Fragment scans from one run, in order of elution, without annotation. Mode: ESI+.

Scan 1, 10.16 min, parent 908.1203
108.0858/5,
151.0711/6,
193.1212/9,
203.1287/7,
229.1555/8,
561.3074/6,
623.4023/5,
631.4376/6,
710.9788/7,
802.8644/6,
880.6215/8,
885.1306/6,
885.6180/7,
903.6178/6,
905.0650/7,
905.1474/36,
905.5037/8,
905.6342/16,
905.9713/6,
906.1432/26,
906.3076/7,
908.1196/100

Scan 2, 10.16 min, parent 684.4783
117.0895/59,
175.1336/100,
215.1486/69,
233.1765/48,
244.1790/50,
247.8283/48,
302.2156/67,
331.2138/75,
363.9104/50,
365.1340/52,
366.1351/57,
371.2453/65,
397.2659/52,
409.7602/50,
445.2833/50,
447.2975/89,
496.3369/65,
621.4293/71,
661.4520/48,
677.4514/57,
679.4723/81,
684.4734/96

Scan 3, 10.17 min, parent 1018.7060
87.0450/4,
115.0746/2,
117.0894/4,
200.1167/3,
283.1991/2,
387.2344/2,
447.2985/2,
503.3336/2,
563.3819/2,
737.5163/3,
795.5554/3,
965.2675/2,
973.9417/2,
994.6774/6,
995.1882/4,
1015.2040/11,
1015.6255/2,
1015.6993/9,
1016.2254/21,
1016.4251/2,
1016.7319/15,
1018.6999/100

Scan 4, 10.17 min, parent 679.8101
87.0451/6,
99.0817/6,
117.0920/7,
175.1371/7,
233.1724/5,
244.1692/5,
267.1827/7,
337.1037/56,
338.1019/10,
365.1344/100,
366.1411/20,
389.2478/6,
438.2923/5,
447.2904/5,
563.3728/5,
631.4027/7,
676.4466/6,
676.7887/15,
677.0676/7,
677.1216/17,
677.4109/31,
678.1348/5

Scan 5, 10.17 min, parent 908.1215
81.0297/5,
157.1247/5,
337.1018/10,
371.2419/4,
401.2124/4,
621.9187/4,
625.3690/4,
783.8537/7,
798.9232/6,
864.5819/4,
884.5475/4,
884.6238/5,
885.1115/8,
886.1237/6,
903.6606/4,
904.1011/4,
904.6926/5,
905.1407/18,
905.6378/12,
905.7237/4,
906.1530/8,
908.1190/100

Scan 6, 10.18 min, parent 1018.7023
87.0416/5,
299.1396/2,
341.1921/2,
359.2099/2,
389.2380/1,
621.4166/3,
679.4721/2,
737.5023/3,
853.5651/2,
969.6724/2,
989.6448/2,
989.6882/1,
994.6686/2,
995.1974/2,
996.6942/2,
1015.2013/13,
1015.7119/13,
1016.1000/2,
1016.2305/17,
1016.6081/1,
1016.7269/24,
1018.7012/100

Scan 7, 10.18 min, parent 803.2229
87.0432/11,
117.0899/4,
157.1204/4,
380.2421/5,
409.2729/6,
467.8085/5,
503.3226/4,
505.3326/4,
554.3750/4,
612.4135/6,
737.5052/7,
783.8650/10,
786.8680/4,
787.8466/4,
799.2324/4,
799.6205/5,
799.9099/4,
800.5525/10,
800.8971/23,
801.2261/25,
801.5756/25,
803.2195/100

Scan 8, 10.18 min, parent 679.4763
117.0912/9,
175.1326/8,
215.1497/4,
233.1781/5,
247.8298/5,
248.1711/4,
267.1728/5,
273.1850/4,
337.1055/56,
338.1100/10,
339.1080/4,
365.1375/100,
366.1385/25,
389.2446/3,
438.2935/6,
505.3452/4,
525.3435/4,
603.4038/4,
676.7840/14,
677.1226/14,
677.4160/25,
677.7880/4

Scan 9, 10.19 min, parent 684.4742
99.0799/85,
117.0913/100,
157.1231/58,
175.1332/68,
215.1471/58,
244.1663/100,
247.8306/87,
257.1601/57,
267.1801/63,
273.1894/85,
325.2162/58,
380.2419/81,
389.2552/77,
409.2654/70,
438.2920/56,
447.2874/58,
467.3157/63,
505.3302/90,
621.4191/74,
679.4539/99,
680.1493/66,
681.4633/55

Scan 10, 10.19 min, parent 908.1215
101.0703/6,
206.1413/6,
273.1875/5,
294.9290/5,
333.2018/6,
334.2276/6,
337.1025/12,
429.2870/7,
803.8921/5,
864.5636/6,
884.6136/8,
885.1059/11,
885.6270/8,
903.6249/9,
904.1450/10,
904.5364/6,
904.6180/12,
905.1417/43,
905.6234/16,
906.1553/11,
906.2590/5,
908.1202/100

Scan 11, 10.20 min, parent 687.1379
81.0317/2,
87.0440/3,
99.0816/2,
117.0910/3,
175.1353/2,
186.1273/4,
233.1759/3,
244.1657/2,
247.8325/2,
267.1768/2,
286.8589/2,
305.8708/2,
389.2539/2,
438.2959/2,
467.3080/2,
621.4194/3,
679.4639/6,
684.4718/3,
684.8051/4,
685.1455/5,
685.4377/10,
687.1373/100

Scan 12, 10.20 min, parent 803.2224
81.0318/5,
87.0448/7,
99.0805/5,
101.0954/4,
302.2108/3,
389.2510/5,
438.2976/4,
467.2943/3,
496.8231/3,
531.3241/4,
603.4016/4,
783.5422/3,
783.8725/7,
784.5611/4,
795.5576/4,
796.5665/4,
799.6475/5,
800.5535/16,
800.8901/12,
801.2289/15,
801.5656/23,
803.2193/100

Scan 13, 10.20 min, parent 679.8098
81.0313/6,
87.0444/4,
117.0909/11,
175.1329/7,
186.1216/4,
244.1617/4,
247.8296/5,
248.1633/4,
267.1774/4,
273.1862/6,
313.1980/4,
337.1046/44,
338.1080/13,
365.1362/100,
366.1424/21,
496.8302/4,
621.4258/4,
676.4473/6,
676.7963/10,
677.1173/7,
677.4084/22,
677.7922/4

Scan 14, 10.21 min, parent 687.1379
81.0304/2,
87.0439/4,
117.0908/4,
175.1324/4,
186.1246/4,
215.1463/2,
233.1754/2,
267.1786/3,
273.1869/2,
363.9159/2,
389.2479/2,
447.2937/2,
505.3359/3,
563.3835/2,
621.4193/2,
679.4694/3,
684.4734/2,
684.8083/2,
685.1490/6,
685.4357/8,
685.4856/7,
687.1377/100

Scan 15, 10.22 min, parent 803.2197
87.0457/5,
117.0933/4,
157.1218/4,
383.2625/5,
445.2749/4,
447.2822/3,
467.8121/4,
525.8375/4,
612.4102/6,
621.4182/3,
679.4688/5,
783.5366/4,
783.8854/4,
795.5582/4,
799.6031/6,
799.9019/4,
800.5706/13,
800.8090/4,
800.8875/9,
801.2305/23,
801.5665/19,
803.2206/100

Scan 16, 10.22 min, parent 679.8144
87.0439/10,
101.0959/8,
117.0910/7,
175.1321/10,
215.1413/7,
244.1664/10,
247.8284/11,
267.1774/6,
305.8721/6,
337.1064/48,
338.1114/6,
365.1359/100,
366.1383/19,
389.2526/12,
409.2677/8,
447.2941/9,
505.3339/10,
563.3742/7,
621.4175/8,
676.7861/18,
677.1227/13,
677.4077/22

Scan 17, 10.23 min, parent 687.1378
87.0430/2,
99.0796/2,
117.0901/3,
157.1216/2,
175.1339/2,
215.1454/2,
286.8555/2,
305.8750/4,
389.2531/2,
409.2701/2,
447.2985/2,
467.3127/2,
505.3347/2,
525.3513/2,
563.3788/2,
621.4210/2,
679.4691/3,
684.4668/2,
684.8035/2,
685.1476/5,
685.4384/16,
687.1390/100

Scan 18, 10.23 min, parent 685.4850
87.0445/92,
99.0818/61,
117.0895/79,
175.1339/48,
186.1252/58,
215.1476/56,
267.1751/77,
305.8739/73,
306.2016/54,
325.2191/84,
363.9158/43,
389.2532/76,
409.2677/44,
438.2910/54,
447.2945/77,
467.3045/53,
496.3315/83,
505.3404/59,
563.3754/56,
621.4201/76,
679.4688/100,
679.8026/64

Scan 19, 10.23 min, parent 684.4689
87.0435/42,
117.0909/81,
157.1218/33,
175.1339/53,
233.1721/36,
247.8327/36,
267.1779/70,
273.1846/34,
305.8749/56,
325.2156/36,
331.2247/29,
389.2494/66,
409.2701/38,
429.2820/33,
438.2882/57,
447.2979/46,
496.3300/36,
505.3290/57,
563.3845/52,
621.4200/59,
679.4648/100,
684.4660/37

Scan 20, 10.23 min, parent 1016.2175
81.0300/10,
87.0440/36,
117.0896/11,
186.1234/9,
203.1286/8,
389.2552/11,
563.3892/12,
621.4164/16,
679.4652/16,
737.5125/12,
795.5323/13,
853.5879/18,
901.6385/8,
911.6439/8,
969.6808/17,
994.6703/10,
995.1838/21,
995.6908/8,
1013.2300/18,
1013.7418/17,
1014.2415/9,
1016.2256/100

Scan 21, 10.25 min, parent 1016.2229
87.0444/64,
117.0889/11,
175.1327/10,
447.3057/12,
505.3311/22,
563.3790/12,
621.4171/23,
679.4546/25,
680.4603/12,
737.4929/22,
738.4993/12,
795.5435/22,
823.5455/10,
853.5772/13,
994.6852/27,
995.1870/21,
995.6762/13,
996.2017/12,
1012.7368/12,
1013.2310/14,
1013.7280/12,
1016.2271/100

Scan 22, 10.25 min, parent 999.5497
87.0417/1,
175.1324/1,
337.0265/2,
337.1049/100,
338.1104/18,
339.1090/4,
341.2273/1,
685.3297/1,
685.4373/17,
686.4393/6,
687.4440/4,
688.4531/1,
995.7010/2,
996.7135/2,
999.5536/2

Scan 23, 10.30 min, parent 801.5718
81.0314/15,
87.0436/24,
117.0895/20,
157.1233/13,
331.2230/17,
409.2633/13,
438.2882/23,
447.2879/14,
467.3103/25,
525.3536/36,
563.3774/14,
583.3936/21,
621.4211/15,
679.4598/14,
737.4982/26,
795.5472/32,
796.5457/18,
797.5479/15,
799.2413/24,
799.5722/20,
799.9403/15,
801.5748/100

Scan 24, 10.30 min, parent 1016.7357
87.0432/23,
117.0897/8,
255.1546/8,
389.2531/12,
447.2950/10,
505.3442/16,
563.3761/20,
564.3727/10,
621.4136/13,
679.4619/17,
737.5029/21,
795.5546/18,
796.5347/10,
853.5831/17,
854.6020/12,
911.6339/11,
994.6803/14,
995.1949/15,
1008.2288/10,
1013.7158/12,
1015.2059/42,
1016.7324/100

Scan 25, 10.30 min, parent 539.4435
100.0473/6,
151.1105/8,
158.0555/8,
158.9622/9,
227.1388/9,
229.0280/6,
252.9888/5,
281.2973/9,
282.2313/6,
282.2810/45,
310.3171/6,
315.3013/8,
319.1431/6,
399.1875/7,
424.9992/7,
491.9768/10,
509.4401/6,
522.0226/6,
536.6061/6,
537.2474/28,
537.5323/16,
539.4472/100

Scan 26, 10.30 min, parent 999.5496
108.0850/1,
118.0855/1,
248.9190/1,
307.9228/1,
337.1061/100,
338.1092/24,
339.1098/3,
509.0909/1,
685.3536/2,
685.4349/15,
686.4438/6,
687.4445/2,
687.8625/1,
861.2741/1,
916.1169/1,
995.6995/2,
995.9576/1,
996.6797/1,
997.1641/1,
997.3560/1,
997.6657/1,
999.5566/3

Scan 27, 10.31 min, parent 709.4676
115.0732/7,
337.1013/9,
365.1336/99,
366.1388/28,
367.1522/10,
445.2835/8,
471.3884/6,
551.3304/6,
686.8039/91,
687.1394/100,
687.2103/6,
687.4752/63,
687.8140/21,
705.1533/6,
705.7990/20,
705.9736/8,
706.1519/31,
706.4799/32,
706.8293/18,
707.1571/18,
707.4786/18,
707.5823/11

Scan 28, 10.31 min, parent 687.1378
99.0796/2,
117.0902/2,
175.1315/2,
186.1229/3,
244.1657/2,
247.8304/2,
267.1769/2,
305.8727/2,
325.2206/2,
389.2514/1,
409.2659/2,
438.2906/2,
447.2940/2,
467.3097/2,
505.3354/2,
563.3754/2,
621.4236/1,
679.4672/3,
684.4636/1,
685.1494/5,
685.4358/53,
687.1377/100

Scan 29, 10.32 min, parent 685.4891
99.0792/56,
117.0909/54,
175.1330/71,
244.1663/55,
247.8299/67,
273.1904/52,
305.8745/53,
325.2206/57,
331.2102/50,
363.9083/47,
389.2535/70,
409.2676/73,
438.2874/68,
438.7876/46,
447.2875/98,
467.3111/60,
496.3297/61,
505.3332/83,
563.3792/64,
621.4207/71,
679.4655/100,
680.4704/61

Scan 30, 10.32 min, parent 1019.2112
87.0437/2,
389.2449/1,
447.2950/1,
505.3313/2,
621.4221/2,
679.4637/2,
737.5074/2,
738.5076/2,
795.5539/1,
853.5919/2,
854.5910/1,
969.6635/1,
971.6710/1,
994.6851/2,
1015.2073/3,
1015.7058/2,
1016.2316/8,
1016.7274/10,
1017.2295/6,
1017.6028/1,
1017.6799/15,
1019.2103/100

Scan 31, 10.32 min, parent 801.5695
262.2514/15,
325.2224/15,
351.2311/12,
380.2448/11,
409.2599/13,
467.3094/22,
496.3287/20,
505.3263/16,
525.3484/13,
554.3703/10,
563.3894/12,
583.3925/14,
621.4197/13,
641.9399/12,
670.4644/11,
679.4681/12,
737.5008/19,
795.5450/20,
795.9106/11,
799.5594/19,
799.9250/12,
801.5676/100

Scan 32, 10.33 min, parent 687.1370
81.0301/2,
99.0809/2,
101.0952/1,
117.0910/3,
157.1033/1,
247.8291/3,
267.1779/2,
273.1872/2,
305.8696/2,
325.2177/2,
389.2526/3,
409.2670/3,
438.2876/2,
447.2932/3,
467.3085/2,
505.3382/2,
563.3760/2,
621.4189/2,
679.4618/3,
685.1507/5,
685.4368/43,
687.1379/100

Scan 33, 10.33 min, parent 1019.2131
117.0919/3,
447.2912/2,
503.3214/1,
505.3307/1,
563.3771/1,
621.4177/2,
622.4266/1,
679.4581/2,
680.4548/1,
737.5032/2,
738.5083/2,
795.5429/2,
853.5906/2,
911.6322/1,
994.6844/2,
1015.1996/2,
1015.6982/3,
1016.2247/11,
1016.7336/11,
1017.2287/9,
1017.6794/14,
1019.2109/100

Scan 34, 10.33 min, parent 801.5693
87.0452/23,
99.0808/10,
117.0900/17,
175.1330/10,
305.8741/13,
389.2545/14,
447.2958/13,
467.3110/16,
496.3304/10,
505.3367/11,
525.3504/15,
554.3745/12,
563.3699/15,
621.4199/12,
679.4509/13,
680.4681/10,
737.5080/18,
795.5472/22,
797.5463/10,
799.5685/10,
799.9178/16,
801.5671/100

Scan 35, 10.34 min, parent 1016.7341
87.0436/17,
117.0900/15,
175.1330/16,
389.2456/11,
505.3369/17,
561.3604/9,
563.3730/20,
621.4166/22,
622.4298/9,
737.5008/30,
738.4996/10,
795.5442/24,
853.5804/18,
854.5838/8,
911.6241/17,
969.6750/11,
995.1806/8,
996.1880/7,
1014.2386/7,
1015.1364/7,
1015.2061/22,
1016.7360/100

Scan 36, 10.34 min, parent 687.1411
99.0786/2,
117.0902/2,
157.1232/2,
175.1320/2,
233.1746/2,
244.1661/2,
267.1772/3,
273.1872/2,
305.8729/2,
325.2189/2,
409.2673/2,
438.2841/2,
447.2938/2,
467.3073/2,
505.3362/2,
563.3735/2,
621.4208/2,
679.4645/4,
679.8105/2,
685.1524/5,
685.4366/36,
687.1382/100

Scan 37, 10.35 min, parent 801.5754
99.0803/48,
117.0916/27,
331.2176/30,
389.2453/32,
409.2669/27,
429.2838/22,
438.2852/22,
447.2923/36,
496.3274/36,
505.3351/41,
525.8511/23,
554.3752/27,
583.9044/22,
612.4124/24,
621.4136/26,
679.4678/43,
680.4632/23,
737.5037/40,
795.5477/50,
799.5759/44,
799.9213/46,
801.5736/100

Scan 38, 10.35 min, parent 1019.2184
87.0430/2,
117.0891/1,
447.2863/1,
505.3386/2,
563.3807/2,
621.4230/2,
679.4617/2,
737.4978/2,
738.5016/1,
795.5467/2,
853.5784/2,
911.6246/2,
969.6618/1,
1015.2048/2,
1015.7228/1,
1015.7762/2,
1016.2274/10,
1016.6554/2,
1016.7324/12,
1017.2295/6,
1017.6761/13,
1019.2108/100

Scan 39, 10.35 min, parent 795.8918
99.0805/50,
117.0940/47,
157.1212/35,
175.1344/39,
247.8334/23,
273.1862/39,
380.2455/25,
409.2672/26,
438.2896/35,
438.7867/35,
447.2929/26,
467.3159/32,
496.3321/51,
496.8321/25,
505.3332/27,
554.3762/24,
563.3695/22,
641.4422/38,
737.4984/24,
747.4891/22,
792.5367/25,
793.4963/100

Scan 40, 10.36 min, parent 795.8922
87.0430/18,
99.0785/20,
101.0972/24,
117.0897/40,
175.1334/26,
233.1732/23,
267.1729/18,
286.8550/20,
389.2455/18,
409.2698/19,
438.2845/21,
447.2928/24,
467.3077/41,
505.3344/32,
525.3446/19,
583.3949/31,
612.4214/20,
621.4247/27,
641.4413/24,
737.5191/29,
793.2086/19,
793.4924/100

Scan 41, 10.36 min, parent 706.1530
87.0440/6,
203.1310/7,
233.1870/5,
305.8753/6,
337.0004/6,
365.1377/89,
366.1345/18,
383.2604/8,
441.9608/6,
494.3148/6,
631.5117/5,
681.4824/6,
686.8004/67,
687.1377/49,
687.4710/21,
703.0119/8,
703.7560/6,
703.8270/11,
704.1574/11,
704.4885/26,
706.1475/100

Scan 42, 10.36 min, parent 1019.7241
87.0453/3,
117.0909/2,
337.1146/2,
447.2959/5,
505.3327/3,
563.3707/4,
621.4228/3,
679.4613/3,
737.5010/5,
795.5488/4,
853.5826/3,
854.5859/3,
912.6302/3,
1015.2028/3,
1015.7143/3,
1016.2269/13,
1016.7300/13,
1017.2396/11,
1017.5823/2,
1017.6841/14,
1018.1871/24,
1019.7131/100

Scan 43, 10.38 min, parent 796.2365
101.0957/23,
115.0742/23,
117.0907/41,
175.1312/39,
233.1699/24,
267.1773/35,
302.2067/23,
325.2195/40,
363.9173/25,
409.2621/37,
438.2841/26,
447.2961/23,
467.3081/26,
496.3330/31,
497.3413/22,
563.3701/26,
583.3904/25,
584.3990/23,
621.4149/21,
737.5180/23,
793.4900/100,
794.4925/21

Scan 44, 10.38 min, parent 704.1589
81.0333/9,
87.0439/13,
117.0876/10,
132.9878/10,
157.1191/6,
307.2710/9,
313.1846/7,
337.0997/10,
354.2328/6,
365.1371/100,
366.1342/12,
380.2480/6,
417.2452/6,
553.3695/8,
679.4353/6,
686.8137/11,
687.1380/8,
700.9905/7,
701.4498/14,
702.3993/7,
702.5004/11,
704.1604/24

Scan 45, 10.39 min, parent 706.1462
87.0443/12,
117.0903/6,
175.1322/4,
200.1224/4,
258.1653/4,
291.1880/4,
302.2043/4,
305.8729/5,
365.1379/72,
366.1385/9,
438.2885/5,
686.8039/26,
687.1352/24,
687.4730/9,
687.8078/6,
699.1638/4,
702.4903/4,
703.5091/5,
703.8242/14,
704.1489/9,
704.4936/16,
706.1455/100

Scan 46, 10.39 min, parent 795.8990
87.0455/39,
117.0920/63,
175.1327/58,
186.1239/37,
286.8629/29,
331.2220/40,
342.2192/27,
363.9150/31,
380.2454/35,
389.2508/39,
409.2729/39,
438.3007/31,
447.2979/42,
467.3113/59,
496.3241/37,
496.8290/28,
505.3365/55,
525.3528/38,
554.3815/53,
583.4009/41,
737.5047/31,
793.5026/100

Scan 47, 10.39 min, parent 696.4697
87.0420/12,
99.0795/10,
115.0759/9,
117.0896/10,
118.0924/11,
157.1014/13,
203.1331/14,
336.9751/8,
409.2774/8,
457.2838/11,
505.3309/15,
525.3632/8,
545.3533/8,
692.5078/8,
693.1595/15,
693.3426/12,
693.4734/10,
693.5511/18,
694.4305/9,
694.4987/12,
694.8220/10,
696.4754/100

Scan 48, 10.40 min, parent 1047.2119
87.0433/9,
117.0899/3,
249.9460/3,
261.1471/4,
545.3766/4,
743.0332/4,
861.5784/8,
998.1104/4,
1018.7153/7,
1019.1966/8,
1020.2158/4,
1023.7049/6,
1024.2004/5,
1025.6844/4,
1039.8667/5,
1040.2505/4,
1044.2195/18,
1044.7283/35,
1045.1449/4,
1045.2343/17,
1045.4329/4,
1047.2095/100

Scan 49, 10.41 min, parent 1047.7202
87.0451/6,
117.0917/5,
186.1217/4,
262.1724/5,
329.2639/6,
383.2738/5,
563.4022/4,
737.5028/7,
918.2615/4,
939.2965/4,
1018.6879/8,
1019.2086/8,
1024.7136/6,
1025.2031/4,
1043.7185/4,
1043.7737/4,
1044.2462/17,
1044.7338/30,
1045.2407/27,
1045.7357/11,
1046.1125/6,
1047.7240/100

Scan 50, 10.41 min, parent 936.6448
99.0802/16,
117.0903/10,
337.1084/19,
386.2137/8,
603.4071/9,
686.4162/8,
687.1301/7,
803.4692/8,
803.5606/11,
903.1239/9,
913.6347/17,
914.1328/12,
914.6658/17,
932.1528/12,
932.6197/13,
932.6581/14,
932.7236/7,
933.3405/12,
934.1135/13,
934.1810/22,
934.6603/44,
936.6389/100

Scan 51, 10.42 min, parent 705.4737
81.0311/5,
87.0422/16,
99.0805/10,
175.1308/5,
186.1261/7,
200.1212/5,
233.1766/6,
364.2587/4,
365.1360/61,
366.1389/11,
447.2888/12,
473.2982/4,
496.3267/5,
505.3394/6,
582.8864/5,
621.4120/6,
679.4415/4,
686.8073/10,
687.4859/5,
702.5649/5,
703.8212/21,
705.4723/100

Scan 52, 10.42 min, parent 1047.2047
203.1335/4,
271.1537/4,
311.2680/3,
337.1075/4,
371.2673/4,
417.2405/4,
603.4016/3,
853.5735/3,
912.6942/6,
996.1964/4,
1018.7081/5,
1023.6963/4,
1024.2081/7,
1024.6133/4,
1024.7037/7,
1043.0906/3,
1043.2474/3,
1044.2356/23,
1044.7330/28,
1045.0552/4,
1045.2191/12,
1047.2085/100

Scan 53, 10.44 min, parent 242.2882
85.1030/10,
105.0130/3,
114.9534/3,
175.9545/4,
179.9814/3,
180.0607/2,
201.0872/3,
242.2852/100

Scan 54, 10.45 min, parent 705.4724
81.0299/8,
87.0420/18,
99.0811/6,
117.0903/11,
186.1207/6,
200.1224/6,
215.1455/11,
229.1404/10,
267.1740/6,
286.8579/6,
325.2209/8,
365.1360/47,
366.1382/9,
409.2693/5,
429.2862/5,
505.3270/6,
525.3503/5,
621.4186/6,
687.1396/5,
702.1602/5,
703.8126/20,
705.4707/100

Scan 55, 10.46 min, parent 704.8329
81.0312/26,
87.0442/50,
175.1371/16,
186.1237/21,
233.1742/34,
267.1767/17,
302.2100/17,
306.2046/16,
316.2053/16,
344.9091/16,
365.1359/100,
447.2929/18,
505.3351/17,
525.3521/21,
554.3647/18,
563.3777/26,
621.4111/15,
649.4097/21,
679.4547/23,
690.4755/16,
702.5050/22,
704.8271/62

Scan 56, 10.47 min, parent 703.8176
81.0316/29,
87.0443/73,
117.0899/30,
175.1320/32,
186.1214/26,
200.1187/22,
244.1634/32,
273.1871/38,
286.8620/22,
325.2181/35,
365.1382/100,
366.1395/23,
409.7650/24,
438.2971/25,
447.2935/30,
525.3581/23,
563.3806/27,
621.4174/25,
670.4467/21,
679.4498/31,
700.9860/23,
703.8159/55

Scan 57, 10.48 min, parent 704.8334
81.0315/36,
87.0429/72,
99.0816/27,
117.0897/32,
175.1331/33,
186.1255/21,
215.1418/25,
233.1771/22,
306.2007/19,
325.2182/25,
364.2509/18,
365.1355/92,
380.2415/19,
438.2840/28,
467.3095/30,
505.3342/20,
563.3804/26,
698.8187/25,
699.1683/18,
702.5042/26,
702.8368/20,
704.8312/100

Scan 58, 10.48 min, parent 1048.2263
87.0442/5,
99.0810/2,
117.0903/3,
445.2693/2,
503.3188/2,
679.4636/4,
854.5852/2,
960.1444/2,
969.6697/3,
970.6924/2,
997.6545/3,
1023.7017/5,
1024.1934/5,
1024.6788/2,
1025.2158/3,
1044.2273/13,
1044.7206/14,
1045.2382/13,
1045.7395/13,
1046.2728/10,
1046.7043/100,
1048.2267/81

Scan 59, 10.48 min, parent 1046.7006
87.0431/11,
99.0824/4,
117.0893/3,
145.0862/3,
175.1321/4,
255.1566/4,
331.2042/5,
488.3298/3,
533.3339/4,
795.5394/7,
853.5894/3,
939.6444/3,
969.6880/4,
1023.7038/10,
1024.2167/6,
1024.6710/5,
1024.9640/3,
1025.2048/5,
1042.7494/3,
1044.2214/11,
1044.7358/15,
1046.7059/100

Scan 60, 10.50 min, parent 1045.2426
87.0447/44,
117.0905/17,
158.9600/9,
389.2453/8,
448.2869/9,
475.2920/11,
621.4260/8,
679.4683/20,
708.4600/9,
737.4980/19,
795.5431/9,
991.1966/9,
998.6622/10,
1023.6982/12,
1024.2064/19,
1024.7074/26,
1027.7068/10,
1041.7321/15,
1042.2336/17,
1042.4744/10,
1042.7574/16,
1045.2433/100

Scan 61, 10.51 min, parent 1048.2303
87.0437/3,
117.0901/2,
177.1179/2,
203.1310/2,
389.2479/2,
679.4584/2,
738.4854/2,
854.5736/2,
911.6452/2,
969.6738/2,
1023.7033/2,
1024.2050/4,
1027.7300/2,
1044.2303/11,
1044.7300/19,
1045.2452/20,
1045.6097/2,
1045.7480/19,
1046.2523/11,
1046.5664/2,
1046.7030/53,
1048.2273/100

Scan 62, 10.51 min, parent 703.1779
81.0326/51,
87.0431/100,
99.0814/36,
157.1231/31,
175.1316/49,
200.1217/32,
247.8302/89,
267.1773/37,
305.8758/46,
306.2036/39,
365.1344/61,
389.2515/71,
409.2655/41,
438.2814/55,
447.2971/47,
467.3095/39,
496.3296/33,
505.3391/46,
525.3538/31,
563.3766/52,
621.4221/40,
679.4640/47

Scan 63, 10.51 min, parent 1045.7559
81.0316/13,
87.0422/26,
117.0894/12,
157.1217/15,
175.1332/22,
203.1254/18,
505.3279/16,
563.3810/19,
621.4096/23,
679.4521/12,
737.4916/12,
795.5367/20,
803.2544/13,
853.5756/23,
911.6354/18,
1023.6962/16,
1024.2162/19,
1024.7080/20,
1042.2477/12,
1043.9502/13,
1044.2213/90,
1045.7491/100

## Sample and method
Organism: Homo sapiens
Instrument: maXis
Study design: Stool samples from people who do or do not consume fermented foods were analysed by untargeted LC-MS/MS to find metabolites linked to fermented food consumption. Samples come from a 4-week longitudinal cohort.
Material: feces
Study: Danone fermentation study
MassIVE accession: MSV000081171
